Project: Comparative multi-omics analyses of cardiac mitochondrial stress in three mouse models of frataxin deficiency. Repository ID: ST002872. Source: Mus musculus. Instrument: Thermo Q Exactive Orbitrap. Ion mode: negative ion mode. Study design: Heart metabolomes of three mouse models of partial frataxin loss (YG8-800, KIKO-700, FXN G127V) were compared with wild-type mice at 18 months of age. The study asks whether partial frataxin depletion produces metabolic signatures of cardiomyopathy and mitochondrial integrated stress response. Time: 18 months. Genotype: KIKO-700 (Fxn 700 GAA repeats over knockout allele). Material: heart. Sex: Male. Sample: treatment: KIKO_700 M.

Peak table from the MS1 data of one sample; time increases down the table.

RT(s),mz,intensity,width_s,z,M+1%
110,162.077,1.2e4,14,-,-
112,91.022,1.7e4,6,-,-
112,545.047,1.7e4,8,-,-
112,225.062,1.5e4,9,-,-
113,461.099,8.0e4,13,-,-
113,599.401,2.9e4,11,-,-
113,481.034,2.7e4,9,-,-
113,437.240,2.2e4,9,-,-
113,137.967,2.2e4,32,-,-
113,151.009,1.5e4,18,-,-
114,417.022,3.7e4,10,-,-
114,349.130,3.3e4,11,-,-
114,542.362,2.7e4,10,-,-
114,401.027,2.7e4,8,-,-
114,167.837,2.7e4,24,-,-
114,297.047,1.9e4,22,-,-
114,119.025,1.4e4,14,-,-
116,389.291,7.3e4,17,1,23
116,640.399,5.4e4,9,1,43
116,531.303,3.9e4,9,-,-
116,315.075,1.8e4,21,-,-
116,412.966,1.6e4,6,-,-
116,191.010,1.3e4,18,-,-
117,397.086,1.4e5,11,1,16
117,350.125,1.4e5,14,1,18
117,323.106,8.6e4,13,-,-
117,473.218,7.4e4,14,1,38
117,311.168,6.6e4,13,-,-
117,553.284,5.6e4,8,1,24
117,347.151,3.6e4,9,-,-
117,353.010,3.2e4,9,-,-
117,121.041,2.9e4,10,-,-
117,305.140,2.5e4,11,-,-
117,445.199,2.4e4,11,-,-
117,251.132,2.0e4,8,-,-
117,325.184,2.0e4,10,-,-
117,96.959,1.7e4,6,-,-
117,163.999,1.5e4,90,-,-
117,132.057,1.5e4,19,-,-
117,79.956,1.5e4,6,-,-
118,483.317,1.4e5,13,1,27
118,541.359,9.8e4,13,-,-
118,240.059,3.9e4,24,-,-
118,169.834,2.9e4,32,-,-
118,325.103,2.7e4,11,-,-
118,150.004,1.9e4,8,-,-
118,408.084,1.6e4,10,-,-
118,427.053,1.6e4,10,-,-
118,183.077,1.4e4,27,-,-
119,297.153,9.2e4,11,1,22
119,182.930,2.8e4,14,-,-
119,445.186,1.4e4,9,-,-
121,223.028,6.8e4,24,-,-
121,279.127,6.7e4,8,-,-
121,333.074,4.4e4,9,-,-
121,237.117,3.3e4,8,-,-
121,241.056,2.9e4,22,-,-
121,346.260,2.6e4,14,-,-
121,211.134,1.8e4,9,-,-
122,249.153,1.2e5,9,-,-
122,425.275,1.1e5,13,1,26
122,303.233,1.9e4,14,-,-
122,288.998,1.3e4,5,-,-
123,171.831,1.7e4,18,-,-
123,299.026,1.5e4,17,-,-
123,119.025,1.5e4,21,-,-
124,447.134,5.4e4,14,-,-
124,138.031,5.1e4,59,-,-
124,368.174,4.4e4,10,-,-
124,281.143,4.3e4,10,-,-
124,367.233,3.6e4,10,-,-
124,121.041,3.0e4,12,-,-
124,341.155,2.8e4,10,-,-
124,279.233,2.7e4,17,-,-
124,249.186,1.8e4,5,-,-
124,201.113,1.4e4,30,-,-
124,144.041,1.2e4,14,-,-
124,125.061,1.2e4,10,-,-
126,186.041,1.8e4,166,-,-
126,269.249,1.4e4,28,-,-
126,117.075,1.4e4,18,-,-
126,154.993,1.3e4,21,-,-
127,98.036,9.2e4,8,-,-
127,227.202,8.5e4,17,1,17
127,239.129,8.3e4,9,-,-
127,211.084,8.0e4,8,-,-
127,274.980,7.4e4,9,-,-
127,269.212,3.9e4,19,-,-
127,158.057,2.7e4,6,-,-
127,146.988,2.3e4,6,-,-
127,253.217,2.2e4,22,-,-
127,177.048,1.8e4,8,-,-
127,277.144,1.6e4,78,-,-
127,166.062,1.4e4,60,-,-
128,225.186,3.5e4,12,-,-
128,133.041,1.7e4,18,-,-
128,137.892,1.5e4,27,-,-
128,151.021,1.5e4,10,-,-
128,119.039,1.4e4,43,-,-
128,154.022,1.3e4,25,-,-
130,225.062,4.9e4,12,-,-
130,237.150,2.7e4,12,-,-
130,267.196,1.9e4,12,-,-
130,297.243,1.9e4,14,-,-
130,294.982,1.2e4,5,-,-
131,223.170,5.9e4,9,-,-
131,582.377,3.7e4,21,-,-
131,233.046,3.3e4,8,-,-
131,295.228,1.9e4,12,-,-
131,246.057,1.5e4,115,-,-
132,293.176,5.0e4,14,-,-
132,243.196,2.1e4,23,-,-
132,159.041,1.6e4,174,-,-
132,177.048,1.6e4,6,-,-
132,193.050,1.2e4,62,-,-
134,241.181,8.4e4,10,-,-
134,239.165,5.6e4,10,-,-
134,213.186,3.3e4,13,-,-
134,517.286,2.1e4,9,-,-
134,119.976,2.0e4,79,-,-
134,645.333,1.6e4,12,-,-
134,195.030,1.6e4,53,-,-
135,197.154,7.2e4,10,-,-
135,109.001,4.0e4,21,-,-
135,601.307,1.8e4,9,-,-
135,212.056,1.4e4,14,-,-
135,561.312,1.4e4,8,-,-
135,557.280,1.3e4,9,-,-
136,274.112,2.9e4,7,-,-
136,473.260,2.0e4,10,-,-
136,271.228,1.8e4,12,-,-
137,289.184,1.1e5,12,-,-
137,185.154,4.4e4,12,-,-
137,195.139,3.7e4,9,-,-
137,121.041,3.1e4,22,-,-
137,201.149,1.9e4,13,-,-
137,177.048,1.7e4,9,-,-
137,151.021,1.6e4,14,-,-
137,145.999,1.4e4,70,-,-
137,269.915,1.3e4,26,-,-
139,128.040,2.4e4,66,-,-
139,119.025,1.7e4,33,-,-
139,277.976,1.3e4,5,-,-
140,215.165,7.3e4,12,-,-
140,209.118,3.3e4,10,-,-
140,429.234,2.2e4,8,-,-
141,213.149,1.2e5,10,-,-
141,255.010,5.3e4,9,-,-
141,109.000,4.3e4,20,-,-
141,272.096,3.0e4,12,-,-
141,183.139,1.8e4,13,-,-
141,199.072,1.4e4,24,-,-
143,118.992,3.3e4,10,-,-
143,225.008,1.8e4,12,-,-
144,162.982,7.4e4,8,-,-
144,554.346,2.8e4,25,-,-
144,137.010,1.6e4,117,-,-
144,124.015,1.3e4,74,-,-
144,144.041,1.2e4,18,-,-
145,320.042,7.2e4,10,1,36
145,211.134,2.9e4,12,-,-
145,112.023,2.4e4,20,-,-
145,253.144,1.9e4,17,-,-
145,100.012,1.3e4,17,-,-
145,229.144,1.3e4,8,-,-
147,148.952,9.7e4,9,-,-
147,185.118,4.9e4,11,-,-
147,311.223,1.7e4,20,-,-
147,215.129,1.7e4,8,-,-
147,260.096,1.6e4,7,-,-
147,177.048,1.5e4,8,-,-
147,198.892,1.4e4,16,-,-
147,150.948,1.2e4,21,-,-
148,169.123,2.7e4,14,-,-
148,112.048,2.3e4,25,-,-
148,186.933,1.8e4,104,-,-
149,125.044,1.3e4,45,-,-
149,119.039,1.2e4,12,-,-
151,140.072,1.3e4,18,-,-
152,144.045,6.7e4,11,-,-
152,183.066,1.4e4,64,-,-
153,173.118,4.1e4,12,-,-
153,251.088,2.4e4,9,-,-
153,138.039,1.2e4,32,-,-
155,183.102,1.6e4,32,-,-
155,131.054,1.5e4,38,-,-
155,160.999,1.4e4,93,-,-
156,220.101,1.8e4,7,-,-
156,199.134,1.5e4,72,-,-
156,172.958,1.2e4,8,-,-
156,194.988,1.2e4,7,-,-
157,248.080,5.2e4,17,2,26
157,155.108,2.4e4,16,-,-
157,167.020,2.3e4,13,-,-
157,163.999,1.3e4,20,-,-
158,128.030,2.4e4,37,-,-
158,244.065,2.3e4,9,-,-
158,297.134,2.2e4,9,-,-
158,357.155,1.4e4,7,-,-
160,201.113,7.7e4,9,-,-
